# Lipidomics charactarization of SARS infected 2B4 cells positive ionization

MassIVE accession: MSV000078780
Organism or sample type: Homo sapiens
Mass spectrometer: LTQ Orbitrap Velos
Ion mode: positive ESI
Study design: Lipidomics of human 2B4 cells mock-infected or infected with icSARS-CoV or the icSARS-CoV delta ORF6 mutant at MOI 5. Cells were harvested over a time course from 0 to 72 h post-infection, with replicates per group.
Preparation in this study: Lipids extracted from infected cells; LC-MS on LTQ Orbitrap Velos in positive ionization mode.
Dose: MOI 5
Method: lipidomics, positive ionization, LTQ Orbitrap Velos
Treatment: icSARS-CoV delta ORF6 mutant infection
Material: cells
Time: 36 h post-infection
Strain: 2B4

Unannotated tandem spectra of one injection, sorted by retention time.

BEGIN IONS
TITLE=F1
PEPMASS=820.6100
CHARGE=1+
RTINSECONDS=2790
184.0083 100
184.9732 12
550.4550 3
551.3574 5
552.3707 2
554.4140 3
679.6032 31
760.5767 3
761.6324 2
END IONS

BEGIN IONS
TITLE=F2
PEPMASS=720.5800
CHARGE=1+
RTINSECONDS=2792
183.9985 100
185.0032 18
186.0043 7
280.2563 2
479.3384 3
480.3490 2
577.5329 3
578.5568 5
579.5463 34
END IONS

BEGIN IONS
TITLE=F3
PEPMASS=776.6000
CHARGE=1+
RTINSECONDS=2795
183.9922 100
184.9848 26
186.0018 8
387.2685 4
390.2592 12
392.2614 6
758.6002 4
END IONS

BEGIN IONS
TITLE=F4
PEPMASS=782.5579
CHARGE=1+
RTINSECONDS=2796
184.0134 52
599.5582 18
627.5883 85
641.5916 6
722.7640 3
723.5548 100
END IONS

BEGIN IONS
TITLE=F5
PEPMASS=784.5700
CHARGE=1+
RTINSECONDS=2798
184.0260 100
184.9483 6
600.5516 4
601.5378 3
628.6845 5
629.5927 21
723.5343 2
724.5563 32
725.5577 22
END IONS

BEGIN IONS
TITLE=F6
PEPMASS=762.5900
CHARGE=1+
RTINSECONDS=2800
184.0719 100
185.0754 24
186.0761 10
END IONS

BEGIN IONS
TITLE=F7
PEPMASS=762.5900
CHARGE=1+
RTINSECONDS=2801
184.0399 100
185.0229 28
186.0191 11
378.2496 4
END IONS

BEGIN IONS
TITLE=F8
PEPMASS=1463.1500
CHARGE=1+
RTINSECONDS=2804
703.6809 2
718.6237 88
719.6317 77
720.3219 4
732.6624 14
733.7300 9
744.6656 91
745.6517 100
746.7794 2
758.6470 12
759.6652 15
760.7271 4
901.7563 7
902.7228 6
927.7117 6
928.7705 6
943.6895 3
1404.2502 9
END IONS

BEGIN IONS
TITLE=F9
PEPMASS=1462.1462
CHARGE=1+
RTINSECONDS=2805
718.6090 88
732.6278 15
744.6515 100
745.6086 2
758.6281 13
901.6882 6
927.6754 11
1403.1184 5
END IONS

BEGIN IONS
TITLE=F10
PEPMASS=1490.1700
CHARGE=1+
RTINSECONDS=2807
718.6383 6
719.6161 7
720.6886 5
732.7008 2
744.6371 77
745.6362 100
746.6210 97
747.2924 3
758.6401 13
759.6390 14
760.6526 17
770.6697 7
771.6459 9
772.6110 7
927.6947 7
928.7104 7
929.7693 7
1431.2010 10
END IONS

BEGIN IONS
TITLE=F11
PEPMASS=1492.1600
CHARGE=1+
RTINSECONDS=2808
718.6099 83
732.5902 31
734.5775 3
744.6385 29
745.6356 14
746.6251 25
747.6550 17
748.6108 26
758.5970 8
759.7041 4
760.6129 28
762.7263 6
774.6092 100
775.4642 4
788.6251 12
901.7056 4
957.7268 7
1433.1622 9
END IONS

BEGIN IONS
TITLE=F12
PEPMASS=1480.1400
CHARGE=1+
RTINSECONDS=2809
718.6213 57
719.6257 96
720.6103 64
732.5948 10
733.6399 15
734.6086 26
735.6208 22
736.6116 10
744.6481 12
745.6307 20
746.6424 27
760.6207 63
761.6196 100
762.6344 62
774.6422 19
775.6575 16
776.6248 9
1421.1364 14
END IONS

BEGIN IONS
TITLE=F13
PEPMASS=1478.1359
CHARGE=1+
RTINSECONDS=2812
718.6067 88
719.7701 3
732.7017 13
733.6744 3
734.6282 20
744.6274 21
745.7733 3
748.7223 3
758.6373 4
760.6140 100
774.6362 13
901.7454 5
943.7858 7
1419.1471 6
END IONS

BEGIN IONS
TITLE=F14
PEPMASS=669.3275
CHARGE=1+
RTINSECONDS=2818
277.2303 8
295.2403 78
339.9706 26
544.6243 2
557.4470 3
613.4612 43
650.9158 3
652.2269 100
END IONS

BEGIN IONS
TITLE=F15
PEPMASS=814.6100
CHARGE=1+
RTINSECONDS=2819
184.0100 100
184.9879 23
186.0063 6
629.6030 20
673.5857 3
755.6473 4
771.5682 3
END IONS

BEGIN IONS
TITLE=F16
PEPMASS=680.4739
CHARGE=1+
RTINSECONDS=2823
184.0771 4
309.3087 2
331.2590 4
394.4378 3
535.5769 6
557.0138 2
557.7607 6
568.5063 10
623.5494 15
624.4755 100
662.4219 11
663.5770 12
END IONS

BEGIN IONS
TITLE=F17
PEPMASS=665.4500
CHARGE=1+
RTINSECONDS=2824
184.0720 3
439.1988 4
440.2027 15
441.2058 13
495.2631 12
496.2649 77
497.2680 100
552.3279 26
553.3307 63
608.3925 3
609.3924 12
END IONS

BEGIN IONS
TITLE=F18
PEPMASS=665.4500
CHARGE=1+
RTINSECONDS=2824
552.3784 6
553.3538 13
608.5406 29
609.3979 100
610.0650 6
END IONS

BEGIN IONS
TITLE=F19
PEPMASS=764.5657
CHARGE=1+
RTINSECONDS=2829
91.0535 3
93.0693 4
95.0845 4
102.1269 31
105.0693 2
107.0845 3
119.0846 2
121.1006 4
131.0847 2
133.0997 3
145.0997 3
184.0718 100
185.0754 29
186.0762 26
187.0800 5
280.2979 8
378.2731 15
387.2854 47
END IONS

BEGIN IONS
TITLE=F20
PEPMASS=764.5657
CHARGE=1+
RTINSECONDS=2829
184.0270 20
185.0374 7
186.0126 6
280.3007 2
361.3502 2
378.2776 100
379.2387 2
387.2893 42
392.3640 3
404.3057 11
406.3254 7
579.5742 3
623.5433 22
746.5781 18
END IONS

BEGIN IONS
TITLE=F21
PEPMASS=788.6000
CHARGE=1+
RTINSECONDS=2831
184.0183 100
184.9924 24
186.0125 7
603.5591 11
END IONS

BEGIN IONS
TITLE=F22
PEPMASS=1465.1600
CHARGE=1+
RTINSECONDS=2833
718.6464 55
719.6323 60
720.6282 21
721.7164 14
732.6864 10
733.6696 13
744.6316 12
745.6545 20
746.6512 100
747.6720 92
759.6847 5
760.6546 14
761.7451 12
901.6770 6
902.7625 7
929.8052 4
930.7537 5
1406.2618 10
END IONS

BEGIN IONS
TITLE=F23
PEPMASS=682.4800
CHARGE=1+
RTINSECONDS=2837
264.2717 56
266.2852 8
279.2773 6
280.2592 5
345.3242 12
502.5654 100
504.6082 15
520.5758 20
535.7042 7
536.5417 28
558.5912 33
576.5287 4
595.0482 4
626.4517 8
664.5217 6
665.4924 27
673.4717 13
674.1350 7
END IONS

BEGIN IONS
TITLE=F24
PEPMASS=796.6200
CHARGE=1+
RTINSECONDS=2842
184.0235 100
184.9992 9
527.3412 3
613.5758 2
654.6208 2
655.6019 13
736.5840 3
737.5432 13
END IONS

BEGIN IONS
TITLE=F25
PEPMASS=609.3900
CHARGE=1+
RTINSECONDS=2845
355.0807 24
496.3093 4
497.3141 9
552.4102 24
553.3621 100
554.0076 5
END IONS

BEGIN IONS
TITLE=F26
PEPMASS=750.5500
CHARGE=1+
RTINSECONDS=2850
184.0199 26
185.0614 10
186.0316 7
359.2474 15
361.2503 19
364.2307 100
365.2736 7
387.2825 55
390.2718 76
392.2831 59
609.6439 12
663.5469 3
732.6187 35
END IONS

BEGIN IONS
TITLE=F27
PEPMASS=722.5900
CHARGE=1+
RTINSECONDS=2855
184.0100 100
184.9994 31
186.0212 12
359.2261 2
364.2155 8
607.4100 4
663.4486 54
664.1182 3
END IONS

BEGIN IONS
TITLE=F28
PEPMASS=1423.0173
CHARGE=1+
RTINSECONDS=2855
678.7554 8
691.6882 16
703.6421 25
704.5681 22
705.7337 76
718.6711 65
719.7065 22
720.6938 52
732.6255 8
733.6074 10
744.6658 25
839.6156 14
901.8538 100
902.7972 29
903.7494 37
1364.1870 18
1405.3083 19
1423.0378 10
END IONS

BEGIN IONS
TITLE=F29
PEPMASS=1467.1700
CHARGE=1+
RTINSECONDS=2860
718.7527 5
719.6660 7
720.6515 81
721.6400 86
722.7521 4
734.6555 12
735.7166 14
746.7045 90
747.6600 100
748.6632 14
749.6781 5
760.6709 17
761.6636 20
903.8411 6
904.7438 8
929.7458 7
930.7571 8
1408.2587 9
END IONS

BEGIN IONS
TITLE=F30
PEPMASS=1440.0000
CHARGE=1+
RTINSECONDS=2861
693.6998 2
718.7501 11
719.8551 15
720.6127 100
721.6931 21
722.6696 11
734.6306 17
735.3807 3
736.6404 5
805.4504 2
902.9429 4
903.7572 9
905.0442 2
1381.3982 3
END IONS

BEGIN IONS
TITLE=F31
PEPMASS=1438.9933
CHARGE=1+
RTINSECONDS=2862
692.6694 5
693.6228 4
707.6631 3
718.6249 55
719.5634 69
720.7358 100
721.7096 82
732.6169 11
733.6531 13
734.7158 9
735.7330 14
746.7572 8
747.7070 4
760.6857 4
901.7212 5
902.6670 9
904.8123 5
1380.3074 12
END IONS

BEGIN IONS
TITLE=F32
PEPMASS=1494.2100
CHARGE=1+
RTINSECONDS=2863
720.7018 11
721.7242 5
722.6639 2
734.6279 11
746.6493 62
747.6476 100
748.6545 63
749.6682 3
760.6560 17
761.6823 18
762.6763 12
772.6365 3
773.6506 5
774.6290 11
929.7678 4
930.7126 8
931.7333 6
1435.1991 9
END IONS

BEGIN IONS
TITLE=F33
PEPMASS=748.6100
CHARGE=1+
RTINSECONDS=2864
184.0202 100
185.0180 27
186.0215 10
364.2459 4
END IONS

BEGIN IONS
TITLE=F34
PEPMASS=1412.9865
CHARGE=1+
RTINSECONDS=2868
664.4764 5
692.7249 88
693.6251 87
706.7527 14
720.5753 100
721.6469 40
722.6821 5
725.1274 11
734.7991 7
735.8081 21
778.9044 12
805.8328 19
875.7247 7
888.8654 11
903.5927 7
1249.7795 15
1412.9840 39
END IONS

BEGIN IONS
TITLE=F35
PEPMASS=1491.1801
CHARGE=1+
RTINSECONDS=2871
718.6772 8
720.7346 6
721.7236 10
744.6302 62
745.6259 61
746.6322 100
747.6542 86
758.7188 12
759.6270 7
760.6470 14
761.6453 10
770.6656 6
771.6870 7
772.7096 15
773.7279 15
927.6948 8
928.7368 6
1432.2333 9
END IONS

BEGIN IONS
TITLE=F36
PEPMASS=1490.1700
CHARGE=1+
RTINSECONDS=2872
718.5881 9
720.6512 6
744.6158 61
745.5835 4
746.6284 100
758.6238 12
760.6353 13
770.6202 6
772.6514 15
927.6561 8
929.8066 5
1431.1493 6
END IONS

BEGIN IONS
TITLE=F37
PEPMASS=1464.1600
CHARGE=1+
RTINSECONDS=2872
718.5957 56
719.7448 3
720.6200 42
732.6254 10
734.7288 4
744.6311 28
745.5928 3
746.6454 100
758.6235 6
760.6688 14
901.6809 6
903.7141 3
927.7164 4
929.8013 4
1405.0907 6
END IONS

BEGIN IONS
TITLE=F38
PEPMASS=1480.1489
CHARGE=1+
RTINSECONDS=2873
718.6703 5
719.7267 7
720.6365 100
732.7457 3
733.6985 4
734.6266 32
746.6277 44
747.6450 7
748.6901 8
760.6290 79
761.6218 8
762.7002 6
774.6421 14
903.7721 3
917.7511 4
943.6851 12
1421.2368 8
END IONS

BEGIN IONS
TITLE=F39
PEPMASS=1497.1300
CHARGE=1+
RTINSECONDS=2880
721.7630 28
722.8288 32
723.5925 15
734.6817 21
735.7675 15
736.7120 15
746.7320 24
747.7286 40
748.7463 100
749.6833 71
750.5706 70
751.5399 30
761.6761 28
762.6527 21
763.7471 28
775.8858 17
776.7065 28
777.7559 17
END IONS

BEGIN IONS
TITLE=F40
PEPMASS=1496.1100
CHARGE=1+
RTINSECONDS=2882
720.7148 16
721.6644 28
722.7286 12
735.7582 22
736.6898 14
746.6359 23
747.7072 74
748.6680 100
749.7432 76
750.6893 29
760.7571 15
761.7472 28
762.7436 24
774.7075 14
775.7083 22
776.7224 16
931.9539 11
1437.2969 16
END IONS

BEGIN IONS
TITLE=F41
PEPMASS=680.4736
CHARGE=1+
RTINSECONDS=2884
184.0590 13
237.2504 7
341.3791 8
342.4075 13
348.3926 8
441.1065 8
455.5031 6
495.2553 5
513.7045 6
568.3130 7
606.6385 8
608.6230 11
620.4594 11
623.4095 13
624.4963 98
635.4195 7
662.6257 100
663.6013 92
END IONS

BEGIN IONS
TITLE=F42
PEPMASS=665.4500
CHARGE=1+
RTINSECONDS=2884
552.3813 6
553.3658 13
608.5352 25
609.4276 100
610.2049 4
END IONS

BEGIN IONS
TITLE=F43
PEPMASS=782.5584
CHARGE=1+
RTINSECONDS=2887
184.0049 61
422.3152 2
599.5335 16
627.5732 40
641.5914 26
723.5059 100
724.2289 4
END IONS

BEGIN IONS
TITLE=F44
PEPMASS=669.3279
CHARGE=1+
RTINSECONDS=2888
277.2398 8
283.2048 3
295.2499 69
311.3292 3
339.9961 22
544.5686 5
545.5512 3
557.3953 7
612.4563 6
613.4567 100
650.7610 4
651.6917 13
652.3347 82
END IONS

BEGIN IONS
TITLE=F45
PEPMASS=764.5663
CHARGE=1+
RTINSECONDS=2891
184.0292 54
185.0235 20
186.0358 17
187.1295 3
359.3066 3
373.3442 2
378.2585 100
379.2093 5
387.2644 39
392.3652 7
404.3063 11
406.2997 12
578.6350 2
579.6415 11
623.5493 67
663.5596 3
705.5578 3
746.5743 19
END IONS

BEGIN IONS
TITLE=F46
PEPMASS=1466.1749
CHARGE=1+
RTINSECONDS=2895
719.6536 4
720.6359 98
721.6469 4
722.6590 3
734.6678 13
745.7161 2
746.6356 100
747.6567 7
748.6786 4
760.6604 17
903.6666 8
929.6622 9
1407.2222 6
END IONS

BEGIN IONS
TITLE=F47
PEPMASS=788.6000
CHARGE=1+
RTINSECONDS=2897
184.0026 100
184.9847 16
185.9955 6
603.5564 26
END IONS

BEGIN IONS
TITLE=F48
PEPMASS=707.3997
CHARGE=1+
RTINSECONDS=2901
183.9964 100
184.9732 17
266.2227 4
321.9645 27
333.3129 21
351.3112 90
566.6104 6
583.5762 3
587.5594 3
609.6086 4
689.7291 11
690.3929 54
END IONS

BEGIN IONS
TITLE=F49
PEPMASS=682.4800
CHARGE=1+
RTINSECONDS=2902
264.3004 52
280.2560 8
441.2674 22
442.2466 20
502.5727 85
504.5834 13
520.5944 29
536.6186 11
544.6562 7
558.5938 6
562.5555 100
584.6144 74
595.0363 6
626.5382 11
646.6439 5
664.6705 34
665.5712 31
673.5494 11
END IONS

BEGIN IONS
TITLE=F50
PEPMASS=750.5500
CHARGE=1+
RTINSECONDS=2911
184.0269 17
185.0175 10
186.0214 7
266.2677 3
359.2394 13
361.2513 17
364.2527 100
365.2913 5
387.2914 46
390.2968 68
392.2800 51
412.2578 3
609.5886 14
707.5266 26
732.5524 33
END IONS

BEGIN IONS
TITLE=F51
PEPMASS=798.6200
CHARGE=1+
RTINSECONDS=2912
184.0179 100
184.9846 19
186.0006 4
657.5778 3
739.5168 3
755.5352 13
END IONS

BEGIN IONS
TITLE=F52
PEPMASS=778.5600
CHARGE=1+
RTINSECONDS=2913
361.2725 7
364.2697 8
385.2729 4
386.2822 8
387.2965 10
389.3165 11
390.2892 27
392.3071 28
393.3024 25
394.3080 13
415.3331 4
418.3126 35
637.5825 100
638.3010 4
760.5977 18
END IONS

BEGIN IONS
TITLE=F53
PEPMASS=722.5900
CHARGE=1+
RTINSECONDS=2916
184.0392 100
185.0240 32
186.0376 12
359.2749 2
364.2620 7
663.4944 15
END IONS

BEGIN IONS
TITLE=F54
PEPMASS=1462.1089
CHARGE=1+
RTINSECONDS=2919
703.9318 5
716.6830 22
718.6046 100
719.4908 5
720.6481 17
730.6527 4
732.5820 14
742.7538 13
744.6600 90
746.7131 34
758.5715 16
760.6473 6
770.6064 5
772.7381 3
842.6323 4
901.8074 6
927.8156 7
1403.2682 3
END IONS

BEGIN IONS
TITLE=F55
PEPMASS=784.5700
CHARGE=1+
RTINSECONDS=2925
184.0289 100
184.9167 5
600.5594 3
601.5621 2
629.5925 7
643.6299 13
724.5659 18
725.5573 16
END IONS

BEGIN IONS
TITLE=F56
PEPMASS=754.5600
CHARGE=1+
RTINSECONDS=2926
361.2831 14
362.2792 25
363.2724 17
364.2563 3
365.2778 5
366.2654 2
390.3271 3
391.3440 3
392.3184 64
393.3006 100
394.2737 54
394.9303 3
613.5849 33
695.5170 4
735.6285 2
736.6011 31
END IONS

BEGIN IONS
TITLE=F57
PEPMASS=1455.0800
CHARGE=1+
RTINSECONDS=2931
695.7722 4
719.9097 13
720.6382 94
721.6409 93
722.6671 11
733.6691 13
734.7300 100
735.6813 73
737.6759 6
747.1104 4
747.7265 14
748.6700 22
749.7362 24
904.8177 12
917.9005 8
918.6700 13
938.0220 3
1396.1694 9
END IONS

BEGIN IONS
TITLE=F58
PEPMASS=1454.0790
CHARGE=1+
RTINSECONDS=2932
692.7379 5
693.6809 4
707.6312 7
708.6343 4
718.6689 6
720.5853 100
721.6001 11
722.7198 14
733.7915 14
734.6431 65
735.7109 7
746.6662 10
747.7134 15
748.6882 21
762.7634 4
903.9019 4
917.8292 10
1395.0193 11
END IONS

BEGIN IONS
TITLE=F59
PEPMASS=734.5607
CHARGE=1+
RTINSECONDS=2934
184.0408 100
185.0376 3
294.2880 18
593.6041 5
END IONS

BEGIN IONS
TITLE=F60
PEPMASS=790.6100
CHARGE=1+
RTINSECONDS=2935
184.0185 100
185.0174 22
186.0208 7
406.2864 8
605.6003 57
635.6004 2
649.5469 19
731.5256 3
747.5275 7
END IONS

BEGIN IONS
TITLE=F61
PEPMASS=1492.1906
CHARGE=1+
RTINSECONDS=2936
720.6565 10
732.6594 7
745.9009 7
746.6885 100
747.6790 6
748.6621 4
760.6735 25
772.7388 12
774.7238 3
786.8280 2
929.6429 9
1433.2684 6
END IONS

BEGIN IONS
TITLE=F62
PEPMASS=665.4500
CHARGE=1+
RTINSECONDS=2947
439.2006 4
440.2029 16
441.2066 12
495.2618 14
496.2647 72
497.2678 100
551.3225 2
552.3276 24
553.3304 59
609.3932 12
END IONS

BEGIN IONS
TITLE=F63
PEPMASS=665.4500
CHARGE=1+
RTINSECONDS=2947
552.3472 6
553.3304 12
608.4326 22
609.3775 100
610.0758 5
END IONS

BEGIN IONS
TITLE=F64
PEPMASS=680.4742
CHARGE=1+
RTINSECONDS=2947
184.0542 12
382.0172 4
496.5523 3
502.5726 4
518.5319 3
520.6562 3
539.5671 19
561.4611 6
567.3050 3
568.5157 20
583.6243 7
598.4919 3
606.3938 4
620.5795 8
623.5182 21
624.4474 100
662.4456 52
663.3964 18
END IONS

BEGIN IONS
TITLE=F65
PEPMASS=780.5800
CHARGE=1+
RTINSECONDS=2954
184.0382 6
387.3174 24
388.3089 42
389.3119 28
392.3209 70
393.3059 100
394.2850 50
394.9372 2
418.3311 4
419.3217 7
420.3298 5
611.5999 5
638.6224 3
639.6153 26
721.5591 4
761.6754 6
762.6481 32
END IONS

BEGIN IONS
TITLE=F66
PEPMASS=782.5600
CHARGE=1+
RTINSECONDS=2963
184.0060 94
388.2789 3
389.2755 4
390.2630 3
392.2635 3
393.2701 9
394.2569 9
395.2706 7
526.3087 2
599.5280 18
613.5771 3
627.5582 23
641.5756 79
722.8408 5
723.5084 100
724.5528 2
764.6796 4
END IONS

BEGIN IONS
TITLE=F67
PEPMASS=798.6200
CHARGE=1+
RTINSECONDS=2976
184.0151 100
184.9970 14
185.9949 4
656.6253 4
657.6081 31
739.5780 3
755.5341 4
END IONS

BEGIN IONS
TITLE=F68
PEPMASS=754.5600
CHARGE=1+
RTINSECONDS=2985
361.2678 10
362.2811 17
363.2751 11
364.2235 2
365.2645 3
390.2992 6
392.2949 44
393.2970 66
394.2769 39
418.3107 7
574.5934 3
613.5834 100
614.3211 4
695.5262 2
736.5940 22
END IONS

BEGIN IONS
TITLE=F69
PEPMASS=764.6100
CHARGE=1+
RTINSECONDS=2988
184.0719 100
185.0756 22
186.0762 10
END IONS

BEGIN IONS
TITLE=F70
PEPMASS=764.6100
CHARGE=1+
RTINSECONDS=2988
184.0215 100
185.0034 31
186.0257 12
378.2541 11
387.2687 4
404.2775 2
623.5522 11
746.5840 3
END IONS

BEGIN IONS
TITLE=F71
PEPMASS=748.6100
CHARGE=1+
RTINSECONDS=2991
184.0237 100
185.0001 24
186.0067 10
364.2439 39
385.2694 14
390.2659 3
607.5773 5
730.5779 8
END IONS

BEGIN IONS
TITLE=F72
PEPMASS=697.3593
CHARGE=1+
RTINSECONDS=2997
305.3143 16
323.3182 100
339.9996 25
641.6003 2
679.4045 9
680.3511 82
END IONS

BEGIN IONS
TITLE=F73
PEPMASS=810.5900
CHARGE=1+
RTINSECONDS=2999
183.9853 16
625.6003 2
627.5646 18
751.5441 100
752.5425 4
END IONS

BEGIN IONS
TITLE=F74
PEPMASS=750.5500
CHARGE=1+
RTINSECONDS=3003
184.0247 9
185.0167 4
186.0008 3
266.2293 3
359.2424 13
361.2529 17
364.2617 100
365.2595 5
387.2780 43
390.2639 64
391.1759 2
392.2908 50
609.5563 14
707.5131 27
732.5602 30
END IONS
